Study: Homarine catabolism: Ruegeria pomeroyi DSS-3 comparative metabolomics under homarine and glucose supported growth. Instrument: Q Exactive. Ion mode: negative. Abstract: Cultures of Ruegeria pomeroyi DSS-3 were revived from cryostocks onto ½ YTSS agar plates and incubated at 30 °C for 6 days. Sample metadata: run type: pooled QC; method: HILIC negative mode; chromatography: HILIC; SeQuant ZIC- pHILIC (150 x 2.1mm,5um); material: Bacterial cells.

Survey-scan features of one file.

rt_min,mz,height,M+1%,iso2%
7.20,61.0167,1.9e5,-,-
7.22,124.9902,8.1e4,-,-
7.22,273.8830,8.7e4,-,-
7.24,61.0169,1.9e5,-,-
7.24,214.0812,6.8e4,-,-
7.25,134.0349,6.5e4,-,-
7.26,61.0172,1.6e5,-,-
7.26,151.0616,2.1e5,-,-
7.26,162.0412,1.4e5,-,-
7.28,61.0159,7.5e4,-,-
7.29,196.9027,1.1e5,-,-
7.33,61.0174,9.6e4,-,-
7.33,114.9329,2.1e5,-,-
7.33,61.0166,2.0e5,-,-
7.34,192.9107,1.3e5,-,-
7.36,131.0352,7.8e4,-,-
7.36,91.0289,1.9e5,-,-
7.37,109.0395,2.7e5,-,-
7.38,214.0809,7.8e4,-,-
7.38,115.0326,6.6e4,-,-
7.41,131.0833,1.5e5,-,-
7.41,140.9181,1.1e5,-,-
7.41,61.0163,6.7e4,-,-
7.43,130.0399,8.0e4,-,-
7.43,122.0348,5.9e4,-,-
7.43,61.0170,1.4e5,-,-
7.45,109.0395,2.2e5,-,-
7.45,61.0166,1.3e5,-,-
7.49,61.0166,1.6e5,-,-
7.54,61.0170,1.5e5,-,-
7.56,173.0823,3.5e5,-,-
7.56,146.0713,3.5e5,-,-
7.56,134.0712,3.4e5,-,-
7.56,162.0663,3.4e5,-,-
7.56,68.0129,3.2e5,-,-
7.56,138.0662,3.1e5,-,-
7.56,90.0085,3.1e5,-,-
7.56,96.9588,2.9e5,-,-
7.56,65.0132,2.9e5,-,-
7.56,189.0774,2.8e5,-,-
7.56,144.0557,2.7e5,-,-
7.56,119.0239,2.6e5,-,-
7.56,110.0347,2.3e5,-,-
7.56,97.0394,2.2e5,-,-
7.56,198.0778,2.2e5,-,-
7.56,125.0344,1.8e5,-,-
7.56,161.0459,1.8e5,-,-
7.56,151.0615,1.8e5,-,-
7.56,111.0551,1.6e5,-,-
7.56,96.0554,1.6e5,-,-
7.56,98.0235,1.4e5,-,-
7.56,161.0823,1.4e5,-,-
7.56,111.0188,1.3e5,-,-
7.56,93.0081,1.3e5,-,-
7.56,146.0349,1.2e5,-,-
7.56,116.0242,1.2e5,-,-
7.56,152.0456,1.1e5,-,-
7.56,67.0289,1.1e5,-,-
7.56,137.0345,1.0e5,-,-
7.56,117.0189,9.7e4,-,-
7.56,113.0344,9.0e4,-,-
7.56,140.0454,8.7e4,-,-
7.56,99.0187,8.5e4,-,-
7.56,232.9244,8.2e4,-,-
7.56,94.0286,7.8e4,-,-
7.56,188.0925,7.6e4,-,-
7.56,242.1037,6.4e4,-,-
7.56,103.0388,6.1e4,-,-
7.56,74.0235,5.8e4,-,-
7.57,214.0814,7.3e4,-,-
7.62,61.0168,1.5e5,-,-
7.62,158.0073,1.3e5,-,-
7.62,167.8507,6.4e4,-,-
7.63,98.9478,2.7e5,-,-
7.64,305.6790,1.9e5,-,-
7.64,61.0168,1.8e5,-,-
7.64,93.0333,6.1e4,-,-
7.65,150.0663,3.5e5,-,-
7.65,175.0617,3.2e5,-,-
7.65,105.0445,3.1e5,-,-
7.65,123.0552,2.9e5,-,-
7.65,146.0713,2.8e5,-,-
7.65,92.0242,2.7e5,-,-
7.65,173.0824,2.6e5,-,-
7.65,186.0778,2.6e5,-,-
7.65,108.0554,2.5e5,-,-
7.65,162.0663,2.3e5,-,-
7.65,124.0504,2.3e5,-,-
7.65,138.0662,2.3e5,-,-
7.65,144.0556,2.2e5,-,-
7.65,68.0129,2.2e5,-,-
7.65,134.0713,2.1e5,-,-
7.65,177.0773,2.1e5,-,-
7.65,95.0238,2.0e5,-,-
7.65,65.0132,2.0e5,-,-
7.65,108.0191,1.8e5,-,-
7.65,96.9588,1.8e5,-,-
7.65,90.0085,1.7e5,-,-
7.65,112.9844,1.4e5,-,-
7.65,125.0345,1.1e5,-,-
7.65,96.0554,1.1e5,-,-
7.65,161.0824,1.0e5,-,-
7.65,97.0394,1.0e5,-,-
7.65,134.8936,8.8e4,-,-
7.65,224.7624,7.5e4,-,-
7.65,93.0081,6.8e4,-,-
7.65,111.0187,6.2e4,-,-
7.65,188.0925,6.1e4,-,-
7.67,80.9639,1.4e5,-,-
7.68,301.6830,2.6e5,-,-
7.68,176.8489,1.9e5,-,-
7.68,61.0168,1.2e5,-,-
7.69,96.9835,1.2e5,-,-
7.69,358.8731,9.3e4,-,-
7.69,299.6850,9.3e4,-,-
7.69,214.0814,7.9e4,-,-
7.69,218.8955,8.8e4,-,-
7.72,160.8420,7.7e4,-,-
7.72,61.0165,3.5e5,-,-
7.72,61.0008,1.2e5,-,-
7.74,182.8396,1.0e5,-,-
7.74,174.9059,7.4e4,-,-
7.74,61.0169,3.0e5,-,-
7.74,176.9039,8.2e4,-,-
7.75,78.9656,1.1e5,-,-
7.76,303.6810,3.4e5,-,-
7.76,115.0752,9.5e4,-,-
7.76,99.9245,8.9e4,-,-
7.76,145.0510,2.0e5,-,-
7.76,92.0242,1.6e5,-,-
7.76,65.0132,1.6e5,-,-
7.76,120.0555,1.5e5,-,-
7.76,121.0508,1.5e5,-,-
7.76,131.0352,1.1e5,-,-
7.76,130.0399,1.1e5,-,-
7.76,118.0398,1.0e5,-,-
7.76,148.0506,9.7e4,-,-
7.76,136.0505,9.6e4,-,-
7.76,66.0085,9.4e4,-,-
7.76,133.0509,8.9e4,-,-
7.76,171.0666,8.3e4,-,-
7.76,157.0510,7.4e4,-,-
7.76,147.0666,6.5e4,-,-
7.77,184.8221,9.6e4,-,-
7.77,150.0663,8.7e4,-,-
7.77,159.0666,7.7e4,-,-
7.77,122.0348,6.6e4,-,-
7.77,61.0177,6.0e4,-,-
7.78,61.1154,7.9e4,-,-
7.79,182.8241,2.1e5,-,-
7.79,73.0282,8.7e4,-,-
7.79,214.0798,8.6e4,-,-
7.79,61.0359,6.4e4,-,-
7.79,114.0184,5.9e4,-,-
7.81,222.7643,8.5e4,-,-
7.83,61.0161,1.4e5,-,-
7.83,169.8487,7.9e4,-,-
7.83,356.8752,7.8e4,-,-
7.85,267.0734,8.4e4,-,-
7.86,61.0165,3.1e5,-,-
7.87,61.0166,2.8e5,-,-
7.87,98.9478,2.8e5,-,-
7.87,61.0171,2.7e5,-,-
7.89,255.8813,1.2e5,22,-
7.90,100.9448,8.3e4,-,-
7.90,92.0242,1.8e5,-,-
7.90,65.0132,1.7e5,-,-
7.90,133.0508,1.1e5,-,-
7.90,159.0665,6.9e4,-,-
7.94,214.0811,7.4e4,-,-
7.95,61.0169,1.6e5,-,-
7.97,132.0556,3.0e5,-,-
7.97,121.0508,2.5e5,-,-
7.97,145.0510,2.4e5,-,-
7.97,66.0085,1.3e5,-,-
7.97,136.0505,1.2e5,-,-
7.97,148.0506,1.1e5,-,-
7.97,118.0398,1.1e5,-,-
7.97,163.0616,1.1e5,-,-
7.97,131.0352,1.1e5,-,-
7.97,122.0348,1.0e5,-,-
7.97,171.0667,8.3e4,-,-
7.97,95.0238,7.7e4,-,-
7.97,186.0777,7.3e4,-,-
7.97,157.0509,6.8e4,-,-
7.98,61.0170,3.3e5,-,-
7.98,65.9973,9.9e4,-,-
7.99,61.0162,1.7e5,-,-
7.99,253.8834,1.2e5,-,-
8.00,256.8787,8.6e4,-,-
8.01,86.0235,1.2e5,-,-
8.02,150.0663,3.6e5,-,-
8.02,95.0238,3.4e5,-,-
8.02,92.0241,3.3e5,-,-
8.02,98.9477,3.3e5,-,-
8.02,175.0617,3.2e5,-,-
8.02,68.0129,3.0e5,-,-
8.02,130.0399,2.9e5,-,-
8.02,124.0505,2.9e5,-,-
8.02,134.0713,2.9e5,-,-
